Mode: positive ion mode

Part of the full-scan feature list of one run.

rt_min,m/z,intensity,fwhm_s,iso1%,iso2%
0.58,158.960,7.8e1,7,-,-
0.70,200.971,3.7e2,4,-,-
0.70,638.880,2.5e2,3,-,-
0.70,641.875,2.2e2,3,-,-
0.70,224.990,1.7e2,4,-,-
0.70,384.928,1.6e2,4,-,-
0.70,671.833,1.5e2,3,-,-
0.70,202.971,1.3e2,4,-,-
0.70,670.838,1.2e2,3,-,-
0.70,414.887,1.1e2,3,-,-
0.70,299.900,1.1e2,3,-,-
0.70,415.876,9.2e1,3,-,-
0.70,412.917,8.6e1,2,-,-
0.70,526.899,7.8e1,3,-,-
0.71,109.998,7.8e2,3,-,-
0.71,223.987,4.9e2,4,-,-
0.71,182.959,4.7e2,3,-,-
0.71,640.879,3.0e2,3,-,-
0.71,213.914,2.8e2,3,-,-
0.71,140.960,2.5e2,5,-,-
0.71,639.879,2.3e2,3,-,-
0.71,382.928,2.3e2,3,-,-
0.71,254.943,2.2e2,3,-,-
0.71,114.987,2.0e2,5,16,18
0.71,184.960,2.0e2,2,15,-
0.71,413.881,1.7e2,3,-,-
0.71,642.877,1.7e2,3,-,-
0.71,268.948,1.6e2,3,-,-
0.71,669.834,1.6e2,2,-,-
0.71,128.019,1.5e2,4,-,-
0.71,383.928,1.2e2,3,-,-
0.71,201.974,1.2e2,3,-,-
0.71,672.832,1.1e2,2,-,-
0.71,643.866,1.0e2,3,-,-
0.71,410.924,9.9e1,3,-,-
0.71,112.969,9.2e1,4,-,-
0.72,112.006,3.0e2,5,-,-
0.72,111.010,3.0e2,5,-,-
0.72,225.987,1.9e2,4,-,-
0.72,183.963,1.5e2,4,-,-
0.72,214.916,9.2e1,3,-,-
0.73,151.035,1.4e2,5,-,-
0.77,494.806,4.5e2,3,-,-
0.77,478.832,2.9e2,3,-,-
0.77,410.847,2.7e2,3,-,-
0.77,646.756,1.9e2,3,-,-
0.77,562.793,1.7e2,2,-,-
0.77,882.663,1.4e2,2,-,-
0.77,730.713,1.3e2,3,-,-
0.77,714.745,1.3e2,3,-,-
0.77,462.859,9.3e1,2,-,-
0.77,342.859,9.1e1,3,-,-
0.77,698.755,8.2e1,3,-,-
0.77,412.849,7.8e1,3,-,-
0.78,426.819,4.0e2,3,-,-
0.78,578.771,1.9e2,3,-,-
0.78,358.837,1.9e2,3,-,-
0.78,512.779,1.7e2,3,-,-
0.78,662.727,1.5e2,3,-,-
0.78,496.810,1.4e2,3,-,-
0.78,428.819,1.2e2,3,-,-
0.78,630.774,1.1e2,4,-,-
0.78,866.686,1.0e2,3,-,-
0.78,898.637,9.7e1,3,-,-
0.78,192.909,9.3e1,2,-,-
0.78,732.714,7.4e1,3,-,-
0.79,274.870,1.2e3,3,-,-
0.79,122.920,1.1e3,2,-,-
0.79,190.909,4.6e2,3,-,-
0.79,276.872,3.0e2,3,-,-
0.79,258.900,2.7e2,3,-,-
0.79,124.923,2.1e2,3,-,-
0.79,668.688,1.5e2,4,-,-
0.79,594.745,1.4e2,3,-,-
0.79,458.772,1.2e2,3,-,-
0.79,432.780,1.2e2,3,-,-
0.79,736.672,1.1e2,3,-,-
0.79,920.581,8.1e1,2,-,-
0.79,1056.547,8.0e1,2,-,-
0.79,290.844,1.5e3,3,-,-
0.79,206.881,1.2e3,2,-,-
0.79,292.846,5.0e2,3,-,-
0.79,208.885,3.5e2,3,-,-
0.79,442.793,3.3e2,3,-,-
0.79,444.794,1.4e2,3,-,-
0.79,678.706,1.2e2,2,-,-
0.79,542.734,1.1e2,2,-,-
0.79,746.692,1.0e2,3,-,-
0.79,214.844,8.8e1,3,-,-
0.79,544.732,8.3e1,3,-,-
0.82,185.031,6.8e2,2,-,-
0.82,171.016,4.5e2,2,-,-
0.82,175.119,1.7e2,4,-,-
0.82,196.872,1.1e2,4,-,-
0.82,105.113,9.7e1,3,-,-
0.83,133.059,1.6e2,3,-,-
0.83,184.071,1.3e2,2,-,-
0.84,147.074,4.3e2,4,-,-
0.84,174.891,1.1e2,5,-,-
0.84,305.135,7.4e1,3,-,-
0.85,130.045,4.8e2,5,-,-
0.85,102.055,1.3e2,3,-,-
0.87,148.058,4.8e2,4,-,-
0.87,215.015,9.0e1,4,-,-
0.88,203.052,2.2e2,5,-,-
0.88,219.026,1.1e2,5,-,-
0.90,138.052,3.6e2,3,-,-
0.91,293.063,2.9e2,2,-,-
0.92,263.013,4.8e2,7,-,-
0.92,116.066,4.8e2,3,-,-
0.92,247.041,4.5e2,7,12,-
0.92,427.097,1.4e2,2,-,-
0.94,365.096,1.7e3,4,-,-
0.94,543.130,6.1e2,3,22,-
0.94,382.080,6.0e2,5,-,-
0.94,383.078,4.7e2,5,-,-
0.94,366.108,3.1e2,4,-,-
0.94,527.152,3.0e2,3,-,-
0.94,490.176,1.8e2,4,-,-
0.94,147.077,1.5e2,6,-,-
0.94,489.191,1.3e2,4,-,-
0.94,335.062,9.1e1,2,-,-
0.95,276.119,4.0e2,4,-,-
0.95,127.037,3.3e2,3,8,-
0.95,343.123,2.3e2,2,-,-
0.95,289.089,1.0e2,2,-,-
0.95,712.197,9.2e1,3,55,-
0.95,475.173,8.0e1,4,-,-
0.96,348.067,6.0e2,3,-,-
0.96,484.114,1.6e2,2,-,-
0.96,738.147,1.4e2,4,-,-
0.96,384.077,9.0e1,4,-,-
0.96,136.062,8.7e1,2,-,-
0.96,396.036,9.9e1,8,-,-
0.98,157.011,8.4e1,7,-,-
1.00,157.010,9.4e1,11,-,-
1.11,277.968,1.2e2,4,-,-
1.12,365.106,1.0e2,6,-,-
1.29,118.085,1.7e2,4,-,-
1.30,484.115,1.4e2,2,-,-
1.31,348.067,7.3e2,4,-,-
1.31,146.092,9.5e1,2,-,-
1.39,169.013,8.9e1,5,14,-
1.41,133.031,8.9e1,5,-,-
1.42,150.057,1.4e2,6,-,-
1.47,227.016,1.4e2,5,-,-
1.47,461.973,8.2e1,3,-,-
1.47,664.108,7.6e1,4,-,-
1.48,169.011,3.0e2,3,-,-
1.48,242.988,1.5e2,4,-,-
1.48,113.023,1.1e2,4,-,-
1.48,405.982,8.6e1,4,-,-
1.48,143.033,8.4e1,4,-,-
1.49,449.972,1.1e2,3,-,-
1.49,222.059,1.0e2,3,18,-
1.50,337.089,2.7e2,3,33,-
1.51,129.016,3.1e2,4,-,-
1.51,437.972,2.8e2,3,-,-
1.51,139.001,2.8e2,4,-,-
1.51,438.979,2.4e2,3,-,-
1.51,215.016,1.3e2,3,-,-
1.51,111.007,8.0e1,4,-,-
1.51,393.981,3.2e2,4,19,-
1.51,157.012,8.5e1,5,-,-
1.61,130.049,1.2e2,6,-,-
1.70,123.043,2.2e2,7,-,-
1.70,165.054,2.2e2,8,13,-
1.82,322.083,2.3e2,4,35,-
1.82,643.168,7.8e1,4,-,-
1.83,332.133,1.8e2,4,-,-
1.84,113.034,1.2e2,3,-,-
1.88,165.052,4.1e2,3,14,3
1.88,307.077,4.1e2,3,24,-
1.88,136.074,2.3e2,3,13,-
1.88,307.582,1.4e2,4,-,-
1.88,484.115,1.2e2,3,-,-
1.88,123.043,8.3e1,3,-,-
1.89,613.152,3.3e2,4,26,16
1.89,183.082,9.3e1,2,-,-
1.89,355.074,7.6e1,4,-,-
1.89,101.023,1.5e2,3,-,-
1.89,346.057,8.2e1,3,-,-
1.95,132.099,3.6e2,4,-,-
1.98,136.061,2.2e2,3,-,-
1.99,269.107,2.2e2,3,-,-
2.05,152.056,1.2e2,3,-,-
2.05,284.097,7.8e1,2,-,-
2.11,346.115,1.3e2,3,-,-
2.16,229.154,1.0e2,3,-,-
2.22,158.962,8.4e1,15,-,-
2.31,538.125,8.0e1,3,-,-
2.38,158.960,9.8e1,9,-,-
2.55,167.091,1.5e2,3,-,-
2.55,121.085,1.3e2,3,-,-
2.65,384.115,9.4e1,3,-,-
2.72,220.118,3.1e2,5,-,-
2.73,219.134,9.5e1,3,-,-
2.76,158.962,9.2e1,31,-,-
2.86,219.049,1.4e2,4,-,-
2.93,474.170,2.9e2,3,-,-
3.10,235.143,1.7e2,3,-,-
3.15,448.193,3.2e2,3,-,-
3.20,205.094,4.0e2,3,-,-
3.20,189.075,1.6e2,2,-,-
3.31,338.084,2.0e2,3,-,-
3.35,231.170,1.0e2,3,-,-
3.61,581.143,3.5e3,3,31,8
3.61,580.138,8.9e1,4,-,-
3.79,595.160,2.1e2,4,-,-
3.80,613.146,8.7e1,4,-,-
3.86,581.143,3.5e3,3,31,9
3.86,613.132,9.5e1,2,-,-
3.86,580.139,8.6e1,7,-,-
3.87,563.144,8.8e1,5,-,-
3.89,565.146,3.8e3,3,32,8
3.89,547.140,9.4e1,3,-,-
3.92,723.087,1.3e2,3,-,-
3.93,612.162,2.3e3,3,25,-
3.93,449.107,2.0e2,3,22,-
3.93,610.155,1.9e2,4,-,-
3.93,664.072,1.9e2,3,56,-
3.93,643.146,1.5e2,4,-,-
3.93,1221.307,1.0e2,3,-,-
3.93,609.145,8.4e1,5,-,-
3.94,633.135,9.5e1,4,28,-
4.01,595.161,2.3e2,4,33,-
4.02,337.051,7.9e2,5,-,-
4.02,338.060,1.6e2,6,-,-
4.02,355.062,1.3e2,4,-,-
4.06,245.185,1.0e2,4,-,-
4.07,565.148,3.0e3,3,31,7
4.08,339.064,1.4e3,3,-,-
4.08,727.204,9.2e1,3,-,-
4.09,340.074,3.3e2,3,-,-
4.12,448.099,8.8e1,4,-,-
4.13,450.110,3.9e2,4,-,-
4.17,566.154,1.6e3,4,27,-
4.17,547.142,1.7e2,3,-,-
4.17,587.134,1.3e2,5,-,-
4.25,236.182,3.1e2,5,-,-
4.26,236.184,3.2e2,4,-,-
4.29,648.075,2.2e2,4,-,-
4.30,596.166,3.4e3,3,23,5
4.30,433.114,4.0e2,4,25,-
4.30,649.079,1.7e2,4,37,31
4.30,617.142,1.6e2,4,35,-
4.30,1242.230,1.5e2,3,90,47
4.30,433.110,3.5e2,4,28,-
4.34,480.221,5.1e2,3,30,-
4.34,338.085,9.2e1,2,-,-
4.35,158.962,1.2e2,97,-,-
4.40,757.195,4.2e3,3,33,10
4.40,565.150,1.7e2,3,-,-
4.41,482.238,3.4e2,3,24,8
4.42,787.205,3.0e3,3,37,12
4.42,626.177,2.4e3,3,26,-
4.42,463.118,1.5e2,3,-,-
4.43,678.085,1.7e2,3,-,-
4.43,679.090,1.2e2,4,30,-
4.43,647.157,1.1e2,4,36,-
4.46,480.221,4.1e2,4,31,-
4.50,482.238,1.9e2,3,28,-
4.53,683.142,6.7e2,3,35,-
4.56,433.112,3.6e2,4,-,-
4.58,757.198,9.3e1,4,42,-
4.63,347.168,8.7e1,4,-,-
4.66,503.189,2.8e2,3,-,-
4.66,758.207,8.5e1,4,-,-
4.67,757.193,2.4e2,3,42,-
4.69,147.044,1.8e2,3,-,-
4.72,463.121,3.1e2,3,-,-
4.74,449.107,2.3e2,3,-,-
4.85,147.043,9.6e1,4,-,-
4.85,801.223,4.5e3,3,36,11
4.86,741.201,4.1e3,4,38,10
4.87,331.079,4.7e2,3,-,-
4.87,493.132,4.4e2,3,27,-
4.88,772.213,2.9e3,4,26,8
4.88,824.127,1.1e2,4,82,-
4.89,793.195,9.6e1,6,-,-
4.92,655.182,2.1e2,4,30,-
4.99,347.078,7.7e1,4,-,-
5.00,671.185,9.8e1,5,-,-
5.04,639.189,8.1e2,3,-,-
5.04,641.197,8.0e1,4,-,-
5.09,347.075,7.5e1,2,-,-
5.10,577.154,2.8e2,4,27,-
5.12,625.175,2.2e2,4,29,-
5.13,741.200,4.7e2,3,41,-
5.16,801.213,7.4e1,4,48,-
5.17,771.212,3.5e2,3,34,11
5.29,493.122,3.9e3,5,32,-
5.29,353.083,1.5e2,8,-,-
5.30,985.257,7.0e2,3,50,19
5.30,495.141,2.9e2,4,-,-
5.30,331.082,1.0e2,4,-,-
5.30,1038.167,9.5e1,4,-,-
5.30,588.080,7.5e1,4,-,-
5.31,492.126,9.3e1,4,-,-
5.33,463.120,3.1e2,3,24,-
5.34,463.124,2.4e2,4,31,-
5.51,831.228,1.7e2,3,39,-
5.52,493.131,3.3e2,4,-,-
5.53,494.141,8.6e1,3,-,-
5.54,689.205,4.9e2,3,37,11
5.64,659.201,8.2e1,4,35,-
5.68,801.221,1.5e2,4,42,-
5.72,689.205,5.3e2,4,39,12
5.79,158.961,1.4e2,94,-,-
5.80,411.039,1.9e2,4,19,-
5.93,158.959,1.3e2,6,-,-
5.96,113.964,7.7e1,47,14,-
7.05,130.967,8.2e1,204,5,-
7.05,128.952,7.7e1,56,-,-
7.06,331.081,2.7e2,7,19,4
7.09,527.151,1.3e2,7,-,-
7.14,195.138,9.1e1,6,-,-
7.14,710.364,7.5e1,6,58,-
7.15,275.200,2.9e2,7,20,-
7.15,351.214,2.5e2,4,24,-
7.15,364.132,1.3e2,7,26,-
7.15,293.211,2.0e2,6,21,-
7.30,527.151,7.6e1,4,-,-
7.56,295.226,1.7e2,9,25,-
7.56,277.215,1.3e2,8,-,-
7.57,195.137,1.3e2,9,-,-
7.66,179.141,1.8e2,9,-,-
7.67,161.132,1.2e2,9,-,-
7.83,113.964,8.2e1,133,-,-
7.91,549.307,1.2e2,5,39,-
7.96,158.961,1.7e2,128,-,-
7.96,549.302,9.9e1,6,-,-
7.96,130.967,7.8e1,23,-,-
8.01,128.952,8.2e1,29,-,-
8.18,158.963,1.6e2,11,-,-
8.52,158.961,1.7e2,170,-,-
8.62,113.964,7.4e1,52,-,-
8.65,130.967,7.4e1,91,-,-
9.02,387.178,4.1e2,18,-,-
9.07,432.240,1.1e2,20,-,-
9.13,409.162,1.9e2,18,-,-
9.13,432.235,1.2e2,13,28,-
9.16,418.221,1.8e2,20,-,-
9.17,388.183,1.1e2,18,-,-
9.48,113.965,7.9e1,51,17,-
10.47,353.266,1.1e2,5,23,-
10.49,699.355,9.1e1,13,-,-
10.49,353.271,8.8e1,8,-,-
10.54,112.016,8.2e1,117,-,-
10.60,476.278,7.8e1,9,-,-
10.64,518.321,2.7e2,15,32,-
10.87,518.318,1.1e2,7,-,-
11.00,277.215,1.0e2,13,-,-
11.10,277.215,1.0e2,6,22,-
11.36,333.243,1.1e2,13,-,-
11.36,478.291,2.1e2,16,29,-
11.42,520.335,5.8e2,12,34,-
11.48,335.256,7.6e1,8,-,-
11.65,520.339,2.9e2,9,-,-
12.00,357.257,1.3e2,10,-,-
12.01,335.277,7.5e1,6,-,-
12.06,313.233,7.7e1,12,-,-
12.08,401.286,1.2e2,18,-,-
12.08,335.271,7.6e1,6,-,-
12.15,313.234,7.8e1,4,-,-
12.18,158.963,7.4e1,4,-,-
12.19,357.263,1.2e2,8,-,-
12.20,496.337,1.5e2,17,-,-
13.61,139.988,8.9e1,51,-,-
13.68,311.258,1.2e2,13,-,-
13.72,505.250,7.5e1,28,-,-
13.77,311.259,1.4e2,7,-,-
14.05,182.965,7.4e1,7,-,-
14.37,143.960,7.6e1,25,-,-
14.47,143.960,1.0e2,17,-,-
14.76,182.960,7.9e1,4,-,-
14.90,182.962,7.7e1,42,-,-
14.98,184.985,1.2e2,64,-,-
15.02,140.993,9.3e1,16,-,-
15.07,182.963,1.0e2,33,-,-
15.07,223.988,8.4e1,13,-,-
15.14,505.251,9.1e1,25,-,-
15.14,112.517,9.1e1,45,-,-
15.17,184.985,1.5e2,48,-,-
15.18,550.535,7.7e1,9,-,-
15.19,111.015,8.2e2,61,-,-
15.19,538.534,7.7e1,11,-,-
15.20,141.979,1.1e2,5,-,-
15.20,112.015,4.6e2,54,-,-
15.20,143.960,1.3e2,49,-,-
15.20,113.016,9.5e1,46,-,-
15.21,140.995,1.1e2,23,-,-
15.22,139.988,2.2e2,50,-,-
15.22,111.521,1.4e2,48,-,-
15.25,536.515,9.7e1,19,-,-
15.25,508.484,7.9e1,21,-,-
15.25,550.527,8.9e1,13,-,-
15.27,100.508,2.4e2,46,-,-
15.29,510.502,7.7e1,22,42,-
15.34,538.531,8.9e1,5,55,-
